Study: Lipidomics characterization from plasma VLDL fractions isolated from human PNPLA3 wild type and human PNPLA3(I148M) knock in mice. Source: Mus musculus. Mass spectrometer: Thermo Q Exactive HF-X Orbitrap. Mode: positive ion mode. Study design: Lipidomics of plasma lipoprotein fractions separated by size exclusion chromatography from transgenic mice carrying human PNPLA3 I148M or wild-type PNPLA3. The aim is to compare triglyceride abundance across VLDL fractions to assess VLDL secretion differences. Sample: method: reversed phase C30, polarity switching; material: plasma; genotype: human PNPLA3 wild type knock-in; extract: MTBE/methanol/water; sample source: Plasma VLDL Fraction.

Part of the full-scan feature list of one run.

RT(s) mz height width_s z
557 280.0966 1.2e5 25 -
559 265.0907 1.1e5 41 -
562 216.1594 1.1e5 193 -
562 230.1751 1.0e5 218 -
566 307.2489 1.1e5 105 -
567 516.4263 2.2e5 8 -
569 521.3818 1.1e5 6 -
570 283.1875 1.0e5 151 -
572 512.5039 1.6e5 66 -
572 487.3607 9.9e4 32 -
575 626.2160 1.2e5 8 -
576 255.1449 1.1e5 129 -
579 340.3575 1.6e5 5 -
580 786.6324 1.3e5 7 -
582 447.3449 1.7e5 70 -
587 407.3347 9.9e4 44 -
591 850.2519 3.4e5 7 1
591 319.0335 1.0e5 30 -
594 201.1234 1.0e5 64 -
595 546.4884 1.3e5 79 -
595 769.6090 1.0e5 6 -
597 291.2723 1.0e5 5 -
602 242.0346 2.8e5 4 -
602 322.2527 1.6e5 65 -
602 256.0868 1.5e5 8 -
602 280.0965 1.2e5 33 -
606 226.0991 1.0e5 63 -
607 395.3500 3.8e5 94 -
607 786.6323 1.4e5 9 -
610 476.3066 1.2e5 186 -
611 338.2173 1.2e5 203 -
611 520.3330 1.0e5 29 -
612 337.2344 1.2e5 298 -
613 294.9388 9.9e4 106 -
616 675.6232 1.9e5 33 -
616 267.1929 1.1e5 48 -
616 255.0749 1.0e5 29 -
617 746.6608 2.2e5 50 -
617 266.1474 1.3e5 264 -
617 512.3008 1.0e5 35 -
617 293.2697 1.0e5 76 -
619 674.6198 3.6e5 40 -
619 429.3186 1.1e5 44 -
619 725.6882 1.1e5 59 -
620 639.5822 2.2e5 20 -
620 528.4989 1.2e5 48 -
620 716.6379 1.0e5 36 -
626 257.1606 1.6e5 255 -
629 227.1005 1.1e5 20 -
630 695.5489 1.1e5 8 -
630 385.2924 1.0e5 71 -
631 295.2126 1.2e5 28 -
631 640.5860 1.0e5 24 -
633 266.1384 1.0e5 377 -
635 241.0696 1.1e5 187 -
636 531.4077 2.4e5 9 1
636 553.3899 1.7e5 7 -
636 219.0858 9.9e4 10 -
637 323.2189 1.2e5 35 -
637 431.3845 1.1e5 25 -
637 204.1342 1.1e5 172 -
637 429.3186 1.0e5 34 -
638 270.1558 1.2e5 139 -
639 432.2381 1.1e5 30 -
640 421.3516 1.3e5 169 -
640 309.1672 1.2e5 175 -
640 256.0868 1.2e5 22 -
640 243.0193 1.1e5 13 -
640 327.2016 1.0e5 28 -
641 266.1965 1.1e5 108 -
644 295.2242 1.0e5 85 -
645 225.1960 1.1e5 147 -
648 717.6137 1.2e5 95 -
649 663.6402 1.6e5 43 -
649 705.5909 3.4e5 36 1
649 321.2642 1.0e5 22 -
650 874.5571 1.6e5 9 -
650 280.0966 1.1e5 54 -
650 730.6523 1.1e5 20 -
653 760.5785 1.1e5 65 -
653 235.1914 1.1e5 21 -
653 249.1462 1.0e5 155 -
653 771.6723 1.0e5 25 -
656 335.2551 1.0e5 8 -
658 320.0357 1.1e5 19 -
658 335.2192 1.0e5 48 -
660 319.0335 1.0e5 25 -
662 309.1672 1.1e5 55 -
664 271.1764 1.0e5 88 -
665 924.2706 2.6e5 6 -
665 293.2697 1.1e5 79 -
665 210.0986 1.0e5 7 -
666 926.2697 2.8e5 7 1
666 925.2715 2.5e5 6 -
667 311.2557 1.2e5 40 -
667 347.0582 1.1e5 23 -
668 432.2382 1.0e5 41 -
668 370.3314 9.9e4 11 -
669 245.1720 1.5e5 236 -
669 255.1449 1.1e5 78 -
672 226.0991 1.1e5 56 -
672 494.4762 2.8e5 245 -
672 756.5538 1.2e5 18 -
675 341.1568 1.0e5 26 -
676 288.9217 2.3e5 292 -
677 240.1898 1.0e5 52 -
678 746.6759 1.5e5 67 -
678 333.1524 1.1e5 22 -
678 834.6151 1.1e5 19 -
679 671.6089 1.1e5 28 -
679 544.4572 1.7e5 7 -
680 255.2178 1.5e5 333 -
680 806.5701 1.4e5 7 -
682 283.1874 1.3e5 117 -
683 610.5769 1.8e5 7 -
683 297.2033 1.3e5 150 -
683 221.1011 1.0e5 8 -
686 301.1618 1.5e5 246 -
687 364.3053 1.2e5 78 -
687 207.1492 1.3e5 27 -
687 258.1560 1.1e5 249 -
688 540.5356 1.7e5 36 -
689 291.2534 1.2e5 222 -
689 307.0313 1.0e5 44 -
690 204.1238 1.1e5 44 -
691 323.2188 1.2e5 70 -
695 782.5698 1.4e5 9 -
696 321.2641 1.0e5 16 -
697 222.1347 1.2e5 301 -
697 240.1898 1.0e5 28 -
698 328.2844 1.0e5 43 -
699 266.1474 1.1e5 35 -
700 283.2127 1.2e5 123 -
700 215.2199 1.1e5 24 -
700 204.1342 1.1e5 40 -
700 288.2177 9.9e4 5 -
702 231.1349 1.4e5 249 -
702 295.2243 1.1e5 29 -
702 339.2139 1.0e5 95 -
703 333.2396 1.1e5 64 -
704 508.5819 1.0e5 11 -
705 517.2565 1.3e5 260 -
705 255.0749 1.1e5 68 -
705 249.1461 1.0e5 32 -
706 203.1503 1.2e5 267 -
706 381.3402 1.2e5 113 -
706 487.3606 1.1e5 12 -
707 224.1500 1.3e5 317 -
707 211.1440 1.2e5 9 -
707 217.1196 9.9e4 9 -
708 405.1254 1.3e5 225 -
708 580.5777 9.9e4 4 -
709 252.1446 1.6e5 256 -
709 231.1591 1.3e5 262 -
710 281.1600 1.0e5 10 -
711 335.2190 1.0e5 12 -
712 216.1456 1.3e5 163 -
712 228.1456 1.2e5 255 -
714 679.6347 1.2e5 59 -
715 309.1671 1.2e5 20 -
716 268.1020 1.1e5 63 -
717 457.2771 1.7e5 196 -
717 225.1960 1.1e5 49 -
717 201.1233 1.1e5 13 -
717 248.1352 1.4e5 309 -
717 356.2851 1.2e5 75 -
718 267.1930 1.3e5 80 -
718 216.1594 1.1e5 30 -
718 756.5539 1.0e5 6 -
718 211.1691 1.0e5 16 -
718 226.0991 9.9e4 37 -
719 311.2556 1.5e5 91 -
719 338.2172 1.2e5 37 -
719 341.1567 1.1e5 4 -
719 230.1750 1.1e5 106 -
720 260.1353 1.4e5 350 -
720 212.1757 1.3e5 20 -
720 318.3002 1.1e5 20 -
720 253.1772 1.1e5 9 -
721 475.4624 1.1e5 32 -
722 685.5688 1.4e5 13 -
722 476.3066 1.4e5 92 -
722 240.1704 1.2e5 73 -
723 758.6778 2.6e5 29 -
723 309.2276 1.6e5 256 -
723 215.1754 1.2e5 245 -
724 669.6210 2.1e5 25 -
724 847.6045 1.5e5 5 -
724 208.1332 1.3e5 19 -
724 266.1384 1.1e5 45 -
724 280.1759 1.4e5 151 -
724 772.6933 1.3e5 10 -
724 211.0925 1.3e5 95 -
724 288.2176 1.1e5 8 -
725 508.5815 2.9e5 6 1
725 214.1801 1.4e5 143 -
725 294.9387 1.4e5 100 -
725 239.0801 1.3e5 102 -
725 264.1809 1.3e5 23 -
725 542.4265 1.2e5 357 -
725 203.1503 1.2e5 11 -
725 801.7278 1.2e5 7 -
725 321.2640 1.1e5 7 -
726 249.1706 1.5e5 311 -
726 295.2128 1.3e5 20 -
726 776.5729 1.2e5 32 -
726 226.0120 1.2e5 49 -
726 429.3186 1.1e5 56 -
727 308.2431 1.3e5 347 -
727 323.2187 1.1e5 7 -
728 663.6401 1.8e5 36 -
728 356.9092 1.4e5 205 -
729 350.2979 1.6e5 195 -
730 231.1590 1.4e5 5 -
731 547.3999 2.2e5 5 -
731 732.6888 1.5e5 19 -
732 226.9514 2.4e5 153 -
732 359.1673 1.6e5 123 -
732 432.2380 1.0e5 19 -
733 705.5900 4.2e5 35 -
733 213.1094 2.6e5 364 -
733 283.2127 1.1e5 9 -
733 275.2773 1.1e5 11 -
733 700.6361 2.5e5 25 -
733 800.7252 1.8e5 6 -
733 212.1586 1.7e5 205 -
733 295.2491 1.3e5 49 -
733 384.3258 1.2e5 16 -
733 414.2697 1.1e5 59 -
734 546.4881 2.7e5 9 -
734 415.3029 2.1e5 44 -
734 339.1774 1.9e5 180 -
734 647.6464 1.6e5 18 -
734 207.0853 1.5e5 251 -
734 267.1569 1.5e5 371 -
734 674.6193 1.2e5 11 -
735 360.3233 4.2e5 7 -
735 237.0959 3.9e5 11 -
735 755.6774 2.8e5 28 -
735 744.7018 2.6e5 19 -
735 226.0990 2.1e5 11 -
735 381.2974 1.9e5 6 -
735 210.1601 1.9e5 252 -
735 329.1932 1.8e5 322 -
735 386.3410 1.6e5 6 -
735 512.3010 1.6e5 48 -
735 724.7046 1.4e5 12 -
735 475.4626 1.3e5 10 -
735 578.5705 1.1e5 8 -
736 339.1387 3.4e5 11 -
736 393.4218 2.8e5 7 -
736 244.1402 2.6e5 11 -
736 381.1493 2.2e5 10 -
736 223.0698 2.2e5 20 -
736 375.3891 2.2e5 6 -
736 393.3206 2.1e5 137 -
736 282.1172 1.7e5 16 -
736 313.1981 1.7e5 89 -
736 787.7083 1.6e5 21 -
736 452.3579 1.6e5 35 -
736 229.1046 1.5e5 79 -
736 287.1465 1.5e5 89 -
736 255.1449 1.5e5 37 -
736 240.1529 1.5e5 226 -
736 293.2697 1.4e5 57 -
736 549.4816 1.4e5 126 -
736 256.0868 1.2e5 19 -
737 757.6210 2.7e5 4 2
737 275.1234 2.6e5 52 -
737 224.9136 2.5e5 8 -
737 999.2894 2.3e5 5 1
737 388.8007 2.3e5 7 2
737 202.1380 1.8e5 284 -
737 701.5826 1.6e5 12 -
737 265.1267 1.5e5 6 -
737 365.1545 1.5e5 5 -
737 367.1705 1.4e5 6 -
737 409.3714 1.1e5 11 -
738 283.0801 3.5e5 10 -
738 684.6118 3.2e5 34 -
738 281.1219 2.4e5 12 -
738 243.1563 2.4e5 537 -
738 998.2885 2.1e5 5 -
738 203.1503 1.5e5 53 -
738 231.1349 1.4e5 45 -
738 595.5233 1.4e5 59 -
739 353.1544 4.0e5 12 -
739 269.0645 3.8e5 15 -
739 265.0905 3.2e5 10 -
739 255.0853 3.1e5 10 -
739 815.7154 2.4e5 20 -
739 720.6363 2.3e5 5 -
739 301.1618 2.2e5 16 -
739 213.1709 2.1e5 24 -
739 268.1022 2.1e5 13 -
739 227.1002 1.8e5 17 -
739 266.1473 1.8e5 15 -
739 241.0696 1.8e5 9 -
739 257.1358 1.7e5 229 -
739 317.1567 1.5e5 225 -
739 212.1395 1.4e5 14 -
739 266.1965 1.3e5 88 -
739 409.3127 3.9e5 11 -
739 556.5300 3.1e5 18 -
739 276.1065 2.7e5 11 -
739 215.0791 2.5e5 62 -
739 567.4920 2.3e5 24 -
739 325.1980 1.9e5 302 -
739 297.1669 1.8e5 37 -
739 231.1200 1.8e5 66 -
739 311.1443 1.8e5 11 -
739 255.0748 1.8e5 36 -
739 369.2976 1.6e5 117 -
739 333.2397 1.5e5 43 -
739 265.2385 1.5e5 208 -
739 254.1608 1.5e5 293 -
739 240.1705 1.5e5 13 -
739 353.1929 1.5e5 6 -
739 323.1825 1.4e5 238 -
739 309.1304 1.4e5 89 -
739 327.2018 1.4e5 9 -
739 214.0499 1.3e5 8 -
739 645.4982 1.3e5 52 -
739 875.7557 1.3e5 12 -
739 323.2189 1.2e5 52 -
740 769.6912 4.3e5 18 -
740 477.4782 3.8e5 170 1
740 798.7195 3.3e5 19 -
740 279.1061 2.6e5 12 -
740 750.7229 2.5e5 16 -
740 229.1546 2.2e5 178 -
740 272.1548 2.2e5 78 -
740 551.2405 1.8e5 20 -
740 708.6464 1.6e5 5 -
740 679.6348 1.5e5 26 -
740 431.2172 1.4e5 10 -
740 876.7593 1.3e5 5 -
740 294.2276 1.3e5 48 -
740 328.2843 1.3e5 23 -
741 786.6829 3.3e5 10 -
741 1021.8514 2.3e5 4 -
741 706.5936 2.2e5 33 -
741 749.7247 2.1e5 21 -
741 346.3330 1.9e5 6 -
741 415.2111 1.9e5 26 -
741 761.6878 1.9e5 13 -
741 736.6347 1.8e5 4 -
741 741.5536 1.8e5 5 -
741 337.2344 1.7e5 46 -
741 506.5128 1.5e5 79 -
741 204.1594 1.5e5 250 -
741 265.2021 1.5e5 134 -
741 280.0966 1.3e5 71 -
741 309.1671 1.3e5 22 -
741 476.3067 1.2e5 45 -
741 339.2134 1.2e5 8 -
742 814.7146 3.3e5 15 -
742 680.5781 2.9e5 13 -
742 237.1343 2.3e5 294 -
742 839.7923 1.8e5 14 -
742 289.1619 1.8e5 311 -
742 364.3054 1.3e5 44 -
742 222.1347 1.2e5 29 -
743 443.1829 1.8e5 38 -
744 760.6704 3.3e5 12 1
744 786.5247 2.3e5 8 -
744 246.2427 1.8e5 61 -
744 710.6947 1.8e5 8 -
744 224.9162 1.8e5 13 -
744 455.3773 1.5e5 81 -
744 437.3608 1.2e5 30 -
745 345.1882 1.6e5 120 -
745 409.2549 1.4e5 6 -
745 277.2018 1.3e5 10 -
745 365.1923 1.2e5 15 -
746 227.1868 2.2e5 125 -
746 267.1570 1.4e5 44 -
747 739.5960 4.1e5 13 1
747 266.1966 1.3e5 44 -
748 533.5408 2.0e5 66 -
748 267.2179 1.9e5 203 -
748 226.0121 1.3e5 23 -
748 733.5543 1.2e5 11 -
748 339.3733 1.1e5 28 -
748 251.2229 1.1e5 8 -
748 241.0696 1.0e5 4 -
748 268.1761 1.7e5 196 -
748 214.0498 1.0e5 8 -
749 408.3320 1.3e5 45 -
750 249.1461 1.2e5 9 -
750 270.1558 1.0e5 15 -
751 356.9093 1.2e5 43 -
754 297.2034 1.3e5 43 -
755 279.1574 1.3e5 31 -
756 393.3381 2.3e5 26 -
756 343.2241 1.3e5 35 -
756 215.1755 1.2e5 28 -
756 353.9360 1.2e5 37 -
756 286.2376 9.9e4 19 -
757 496.3850 1.3e5 22 -
